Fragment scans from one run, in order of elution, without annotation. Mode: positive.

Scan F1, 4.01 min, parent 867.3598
**W (≤ 5 %)** 177.0925; 197.1169; 301.0779; 389.1686; 578.3267; 687.2844; 711.4388; 809.3400; 850.4127; 863.5402; 865.5129
**M (5–25 %)** 807.3447; 808.3466
**VS (> 60 %)** 867.3589

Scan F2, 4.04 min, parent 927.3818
**W (≤ 5 %)** 247.1524; 305.1934; 365.2172; 425.2306; 627.2650; 687.3036; 747.3021; 748.3215; 808.3446; 869.3744
**M (5–25 %)** 807.3395; 867.3591; 868.3618
**VS (> 60 %)** 927.3832

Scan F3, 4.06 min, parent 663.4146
**M (5–25 %)** 229.0725; 231.0874; 247.0877; 333.1735; 336.2238; 349.2024; 351.1893; 351.2115; 352.1882; 370.1982; 387.2064
**S (25–60 %)** 335.2229
**VS (> 60 %)** 369.1949; 663.4155

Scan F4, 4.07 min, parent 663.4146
**M (5–25 %)** 247.0836; 335.2180; 336.2238; 337.1115; 349.2009; 352.2091; 353.2001; 370.1986; 371.2097; 387.2056
**S (25–60 %)** 351.1847; 351.2173
**VS (> 60 %)** 369.1935; 663.4167

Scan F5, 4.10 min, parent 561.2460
**M (5–25 %)** 127.0350; 149.0580; 177.1149; 243.1098; 369.1992; 387.2415; 501.2158; 536.2812; 558.2360; 558.3169; 559.2852; 559.3713
**S (25–60 %)** 559.3221
**VS (> 60 %)** 561.2467

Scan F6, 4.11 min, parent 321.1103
**M (5–25 %)** 83.0756; 109.0229; 135.1120; 147.0787; 149.1216; 159.0959; 215.1040; 219.1130; 255.0930; 267.0884; 295.0993; 304.2000; 319.1841
**VS (> 60 %)** 321.1125

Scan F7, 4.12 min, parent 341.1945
**M (5–25 %)** 105.0293; 112.9809; 119.0810; 150.0634; 219.1133; 296.2387; 303.1944; 311.0543; 323.2197; 339.1176; 339.1753; 339.2490
**S (25–60 %)** 163.0726
**VS (> 60 %)** 341.1947

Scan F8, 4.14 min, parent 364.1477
**M (5–25 %)** 126.1001; 132.0567; 233.1617; 249.1074; 259.1124; 303.1030; 341.0986; 343.0437; 360.1219
**S (25–60 %)** 154.9225; 237.1086; 305.1177; 359.1475
**VS (> 60 %)** 341.1285

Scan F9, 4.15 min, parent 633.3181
**S (25–60 %)** 227.1295; 245.0478; 279.2230; 283.0170; 321.1107; 383.1751; 385.1699; 555.2372; 611.2536; 630.2825
**VS (> 60 %)** 337.1052; 367.1547; 593.2484; 631.3720

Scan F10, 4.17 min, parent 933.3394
**M (5–25 %)** 469.0475; 621.2267; 637.2350
**S (25–60 %)** 620.2280
**VS (> 60 %)** 619.2244

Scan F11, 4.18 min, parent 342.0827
**M (5–25 %)** 106.0325; 150.0609; 212.9835; 220.9887; 238.9996; 265.0125; 281.0325; 284.0306; 285.0273; 340.1092; 342.0822
**VS (> 60 %)** 105.0294; 149.0571; 283.0265

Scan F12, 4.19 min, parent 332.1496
**M (5–25 %)** 105.0293; 150.0608
**VS (> 60 %)** 149.0571

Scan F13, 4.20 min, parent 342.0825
**M (5–25 %)** 150.0617; 163.0724; 182.9716; 212.9822; 238.9999; 265.0140; 267.0159; 281.0307; 284.0297; 285.0273; 342.0799
**VS (> 60 %)** 105.0295; 149.0571; 283.0266

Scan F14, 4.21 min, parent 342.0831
**M (5–25 %)** 106.0309; 150.0593; 163.0745; 212.9818; 238.9991; 265.0067; 281.0321; 284.0268; 285.0272; 340.1162; 342.0858
**VS (> 60 %)** 105.0303; 149.0573; 283.0253

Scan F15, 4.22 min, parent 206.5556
**M (5–25 %)** 81.0273; 81.0632; 136.0647; 143.9935; 160.9552; 160.9898; 165.1243; 195.0501; 196.0839; 196.9397; 197.0092; 200.9877; 204.0543
**VS (> 60 %)** 105.0280

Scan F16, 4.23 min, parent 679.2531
**W (≤ 5 %)** 364.1226
**M (5–25 %)** 338.1102; 363.1216; 365.2267; 366.1418; 677.4506
**VS (> 60 %)** 337.1057; 365.1358

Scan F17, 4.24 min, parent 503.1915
**M (5–25 %)** 150.0604; 337.1272
**S (25–60 %)** 193.0853
**VS (> 60 %)** 149.0569

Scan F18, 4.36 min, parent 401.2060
**W (≤ 5 %)** 195.1195; 242.1133; 339.2523; 347.2053; 399.2395
**M (5–25 %)** 149.0623; 167.1002; 251.9273; 261.1081; 343.0156; 345.1462; 399.0908; 399.3059
**VS (> 60 %)** 401.2054

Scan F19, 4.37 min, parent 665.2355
**W (≤ 5 %)** 333.2032
**M (5–25 %)** 338.1093
**S (25–60 %)** 352.1233
**VS (> 60 %)** 337.1056; 351.1202

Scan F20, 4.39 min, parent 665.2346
**W (≤ 5 %)** 349.2075
**M (5–25 %)** 333.2081; 338.1099; 352.1240; 663.4315
**VS (> 60 %)** 337.1042; 351.1217

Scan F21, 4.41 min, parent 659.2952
**W (≤ 5 %)** 338.1069
**M (5–25 %)** 337.1050; 346.1847; 365.1359
**VS (> 60 %)** 345.1807

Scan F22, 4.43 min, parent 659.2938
**M (5–25 %)** 195.0941; 317.2063; 323.8460; 346.1863; 347.2524; 363.2183; 363.2548; 365.1413; 366.1348; 414.3691; 656.3818; 657.4109
**S (25–60 %)** 337.1042
**VS (> 60 %)** 345.1804

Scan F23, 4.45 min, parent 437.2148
**M (5–25 %)** 165.1652; 176.0697; 183.1331; 200.0104; 201.0804; 287.1274; 329.1939; 337.1557; 338.1683; 397.1764; 423.3165
**S (25–60 %)** 435.2776; 435.2951
**VS (> 60 %)** 437.2190

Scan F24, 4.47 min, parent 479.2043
**W (≤ 5 %)** 86.1008; 123.0811; 125.0890; 166.0881; 199.1379; 213.1623; 266.1528; 320.0979; 403.2032; 423.3684; 476.3111; 477.2816
**M (5–25 %)** 477.3151
**VS (> 60 %)** 479.2050

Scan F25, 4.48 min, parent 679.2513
**W (≤ 5 %)** 335.2154; 676.4002
**M (5–25 %)** 338.1082; 366.1408; 676.9061
**S (25–60 %)** 365.1360
**VS (> 60 %)** 337.1055

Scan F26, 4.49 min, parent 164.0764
**M (5–25 %)** 106.0342
**S (25–60 %)** 164.0779
**VS (> 60 %)** 105.0293

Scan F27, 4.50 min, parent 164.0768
**M (5–25 %)** 106.0335
**S (25–60 %)** 164.0762
**VS (> 60 %)** 105.0300

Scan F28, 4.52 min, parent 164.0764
**M (5–25 %)** 93.0677; 95.0384; 107.0364
**S (25–60 %)** 106.0335; 164.0757
**VS (> 60 %)** 105.0280

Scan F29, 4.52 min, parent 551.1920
**W (≤ 5 %)** 194.0910
**M (5–25 %)** 105.0315; 150.0596; 163.0742; 341.1057; 548.3877; 549.3384; 549.3828
**S (25–60 %)** 193.0830
**VS (> 60 %)** 149.0578

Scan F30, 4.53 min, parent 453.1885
**W (≤ 5 %)** 89.0567; 97.0964; 163.1264; 291.1587; 331.1415; 331.1628; 435.3069; 437.3083; 446.2377; 450.2877; 450.7978; 451.2646; 451.3098
**VS (> 60 %)** 453.1888

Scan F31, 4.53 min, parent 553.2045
**W (≤ 5 %)** 149.0573; 155.1030; 227.1258; 261.1075; 334.0993; 341.0942; 493.2393; 550.3204; 550.6356; 551.5714; 551.6503
**M (5–25 %)** 333.0937; 551.3171
**VS (> 60 %)** 553.2042

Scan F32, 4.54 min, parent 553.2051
**W (≤ 5 %)** 133.0838; 291.2328; 334.0989; 388.3098; 431.1644; 432.1668; 550.3217; 550.3542; 550.6353; 551.5726
**M (5–25 %)** 333.0945; 551.3205; 551.6608
**VS (> 60 %)** 553.2055

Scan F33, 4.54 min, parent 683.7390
**W (≤ 5 %)** 89.0578; 247.2064
**M (5–25 %)** 177.1102; 337.1079; 338.1083; 365.1369; 367.1464; 680.4638; 681.3965; 681.4698; 681.7388; 682.0741
**S (25–60 %)** 366.1392
**VS (> 60 %)** 683.7351

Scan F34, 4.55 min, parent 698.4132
**M (5–25 %)** 89.0560; 133.0829; 163.0728; 221.1440; 335.1665; 353.1831; 399.1767; 677.3091; 695.3224; 696.0784; 696.3287; 696.4216; 696.7547
**VS (> 60 %)** 698.4085

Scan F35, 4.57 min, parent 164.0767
**M (5–25 %)** 106.0327
**S (25–60 %)** 164.0767
**VS (> 60 %)** 105.0294

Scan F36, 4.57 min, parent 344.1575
**M (5–25 %)** 105.0295; 164.0768
**VS (> 60 %)** 163.0733

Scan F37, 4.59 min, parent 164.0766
**M (5–25 %)** 106.0325
**S (25–60 %)** 164.0768
**VS (> 60 %)** 105.0292

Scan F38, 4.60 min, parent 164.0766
**M (5–25 %)** 106.0326
**S (25–60 %)** 164.0767
**VS (> 60 %)** 105.0294

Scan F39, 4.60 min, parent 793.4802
**W (≤ 5 %)** 87.0395; 89.0547; 175.0941; 177.1110; 221.1393; 243.1521; 247.2054; 265.1640; 291.2316
**M (5–25 %)** 133.0819; 790.4651; 790.9913; 791.4939
**VS (> 60 %)** 793.4740

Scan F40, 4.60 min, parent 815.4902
**W (≤ 5 %)** 89.0556; 166.0876; 177.1091; 221.1381; 247.2057; 291.2286; 309.1894; 782.4846; 782.9832
**M (5–25 %)** 133.0837; 812.4790; 813.0018; 813.5074
**VS (> 60 %)** 815.4863

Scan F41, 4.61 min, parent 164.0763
**M (5–25 %)** 106.0326
**S (25–60 %)** 164.0769
**VS (> 60 %)** 105.0293

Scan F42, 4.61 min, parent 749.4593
**M (5–25 %)** 124.0771; 199.1255; 247.2032; 265.1631
**S (25–60 %)** 89.0550; 155.0968; 221.1385; 243.1522; 291.2321; 746.4401
**VS (> 60 %)** 133.0828; 177.1111; 746.9653; 747.4706

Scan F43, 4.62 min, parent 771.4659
**W (≤ 5 %)** 89.0551; 175.0958; 221.1384; 247.2042; 265.1634; 291.2340; 311.2053; 335.2611; 768.4546
**M (5–25 %)** 133.0827; 177.1104; 768.9752; 769.4836
**VS (> 60 %)** 771.4598

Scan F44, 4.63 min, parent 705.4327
**M (5–25 %)** 366.1391
**VS (> 60 %)** 365.1362

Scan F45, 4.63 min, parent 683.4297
**S (25–60 %)** 89.0553; 155.0975; 199.1240; 221.1387; 243.1510; 247.2053; 265.1642; 291.2333; 365.1372; 680.4042; 681.4349
**VS (> 60 %)** 133.0827; 177.1098; 680.9265

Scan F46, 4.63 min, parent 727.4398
**W (≤ 5 %)** 89.0554; 144.0731; 199.1240; 221.1356; 243.1514; 247.2039; 265.1649; 291.2314; 724.4230
**M (5–25 %)** 133.0836; 177.1104; 724.9523; 725.4557
**VS (> 60 %)** 727.4346

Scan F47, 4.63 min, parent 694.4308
**S (25–60 %)** 144.0742; 166.0877; 188.1030; 232.1298; 247.2029; 254.1418; 276.1537; 311.2037
**VS (> 60 %)** 89.0548; 133.0833; 177.1098; 210.1156; 291.2310; 691.3961

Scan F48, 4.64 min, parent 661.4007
**W (≤ 5 %)** 89.0551; 155.0965; 199.1237; 221.1377; 243.1510; 291.2310; 365.1360; 650.4052; 658.3864
**M (5–25 %)** 133.0830; 177.1106; 658.9154; 659.4180
**VS (> 60 %)** 661.3958

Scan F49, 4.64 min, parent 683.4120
**W (≤ 5 %)** 89.0539; 177.1107; 199.1249; 221.1365; 243.1500; 247.2055; 291.2313; 365.1373; 650.4035; 680.3948; 681.4290
**M (5–25 %)** 133.0830; 680.9266
**VS (> 60 %)** 683.4091

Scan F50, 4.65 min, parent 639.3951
**M (5–25 %)** 121.0623; 243.1530; 265.1628
**S (25–60 %)** 155.0970; 199.1246; 221.1377; 247.2059; 291.2320; 636.3730; 637.4033
**VS (> 60 %)** 89.0548; 133.0830; 177.1104; 636.9013

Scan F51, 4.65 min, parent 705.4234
**W (≤ 5 %)** 89.0538; 133.0826; 177.1104; 199.1224; 221.1385; 247.2051; 291.2307; 292.2356; 366.1384; 702.4112
**M (5–25 %)** 365.1368; 702.9432; 703.4439
**VS (> 60 %)** 705.4213

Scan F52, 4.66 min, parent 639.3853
**W (≤ 5 %)** 87.0387; 89.0549; 133.0834; 177.1098; 199.1228; 221.1374; 243.1505; 265.1596; 291.2299; 628.3954; 636.3729
**M (5–25 %)** 636.9004; 637.4073
**VS (> 60 %)** 639.3826

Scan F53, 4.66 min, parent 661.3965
**W (≤ 5 %)** 89.0551; 133.0827; 155.0975; 177.1090; 199.1234; 221.1386; 247.2029; 254.1398; 265.1666; 291.2332; 658.3875; 658.9155; 659.4177
**VS (> 60 %)** 661.3950

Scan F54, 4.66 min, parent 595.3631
**W (≤ 5 %)** 85.0961; 89.0548; 124.0781; 155.0960; 165.0901; 177.1109; 199.1244; 221.1371; 291.2304; 592.3480; 592.8691; 593.3737
**M (5–25 %)** 133.0827
**VS (> 60 %)** 595.3563

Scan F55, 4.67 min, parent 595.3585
**W (≤ 5 %)** 87.0403; 89.0539; 121.0615; 155.0967; 177.1105; 221.1370; 247.2045; 291.2309; 584.3664; 592.3479; 592.8629; 593.3752
**M (5–25 %)** 133.0818
**VS (> 60 %)** 595.3563

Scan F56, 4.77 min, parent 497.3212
**W (≤ 5 %)** 85.0963; 113.1285; 155.0978; 169.1930; 221.1386; 327.2021; 494.3100; 494.8132; 495.3203
**M (5–25 %)** 89.0548; 133.0835; 177.1113; 495.3886
**VS (> 60 %)** 497.3188

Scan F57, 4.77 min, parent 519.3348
**S (25–60 %)** 519.3326
**VS (> 60 %)** 517.3715

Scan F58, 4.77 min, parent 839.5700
**W (≤ 5 %)** 835.6105; 836.6268; 837.5538
**VS (> 60 %)** 839.5689

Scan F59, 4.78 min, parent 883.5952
**W (≤ 5 %)** 879.6365; 880.6542; 881.5873
**VS (> 60 %)** 883.5958

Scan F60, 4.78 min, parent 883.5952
**W (≤ 5 %)** 879.6458; 880.6414
**VS (> 60 %)** 883.5958

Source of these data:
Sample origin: Homo sapiens
Instrument: maXis
Sample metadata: clinical group: healthy; material: skin
Dataset: DrugMetabolism
